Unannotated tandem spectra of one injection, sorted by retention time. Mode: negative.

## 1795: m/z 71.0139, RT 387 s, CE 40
62.1622:8 71.0140:100

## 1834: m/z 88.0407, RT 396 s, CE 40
61.0884:1 88.0408:100

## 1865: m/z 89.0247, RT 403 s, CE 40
57.9918:2 89.0248:100

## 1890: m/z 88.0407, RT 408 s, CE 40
52.1521:1 67.8958:1 80.4915:1 88.0407:100

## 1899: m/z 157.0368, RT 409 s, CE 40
59.0138:100 112.9226:7

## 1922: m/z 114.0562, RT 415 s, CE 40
71.0504:4 114.0562:100

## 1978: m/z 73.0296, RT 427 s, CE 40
72.9433:87 72.9933:22 73.0296:100

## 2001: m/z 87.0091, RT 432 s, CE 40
56.5112:12 60.1075:13 74.0139:15 87.0090:100

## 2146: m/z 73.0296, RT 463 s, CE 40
51.4142:19 73.0296:100

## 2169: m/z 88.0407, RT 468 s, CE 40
59.0136:3 71.0139:12 88.0408:100

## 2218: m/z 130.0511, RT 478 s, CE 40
88.0407:100

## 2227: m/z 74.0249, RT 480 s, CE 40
53.2103:2 53.3586:2 55.2346:3 59.2930:2 61.7419:2 71.3072:3 74.0250:100

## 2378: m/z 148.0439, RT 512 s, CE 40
59.0137:84 66.9075:33 71.0143:40 74.9796:32 75.0090:100 89.0245:46 100.0404:62 130.9811:41 148.0430:54

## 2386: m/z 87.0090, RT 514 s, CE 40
51.9812:6 87.0090:100

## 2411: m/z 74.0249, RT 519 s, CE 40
51.8744:3 52.3286:3 66.8868:3 74.0249:100

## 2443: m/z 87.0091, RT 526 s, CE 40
79.6541:7 87.0091:100

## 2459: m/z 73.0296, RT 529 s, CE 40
58.3034:4 73.0297:100

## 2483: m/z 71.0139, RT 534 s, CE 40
71.0139:100

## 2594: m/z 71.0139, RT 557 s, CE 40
57.9859:8 71.0140:100

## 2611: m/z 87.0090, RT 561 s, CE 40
72.0584:9 74.7333:10 77.2737:10 84.3172:11 87.0091:100

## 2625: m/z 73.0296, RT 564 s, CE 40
73.0297:100

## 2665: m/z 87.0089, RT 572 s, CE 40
63.3501:11 87.0092:100

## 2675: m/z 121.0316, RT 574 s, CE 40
61.6371:84 63.9250:88 65.8219:92 109.8130:100 112.2714:99

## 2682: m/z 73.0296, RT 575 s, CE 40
71.6427:4 73.0297:100 73.4202:5

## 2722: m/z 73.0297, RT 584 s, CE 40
52.9404:100

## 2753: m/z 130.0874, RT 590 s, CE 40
88.0407:40 130.0876:100

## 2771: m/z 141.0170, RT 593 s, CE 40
59.0137:100

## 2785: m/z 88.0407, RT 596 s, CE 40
88.0407:100

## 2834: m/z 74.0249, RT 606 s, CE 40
58.0852:7 67.6618:7 68.5951:8 69.8367:8 74.0250:100

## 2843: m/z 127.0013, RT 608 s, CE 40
72.4481:5 74.6952:5 85.0300:100 95.4630:5

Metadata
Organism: Mus musculus
Instrument: Thermo Q Exactive Plus Orbitrap
Study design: Bone marrow-derived macrophages from wild-type and ApoE-knockout mice were profiled by HILIC LC-MS metabolomics to test how ApoE affects mitochondrial and central carbon metabolism. Wild-type cells were also stimulated with IL-4.
Material: bone marrow-derived macrophages
Genotype: ApoE knockout
Treatment: untreated
Sample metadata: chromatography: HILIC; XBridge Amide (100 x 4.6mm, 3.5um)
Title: Apolipoprotein E suppresses hyperlipidemia-driven hematopoiesis & inflammation by controlling mitochondrial metabolism
Repository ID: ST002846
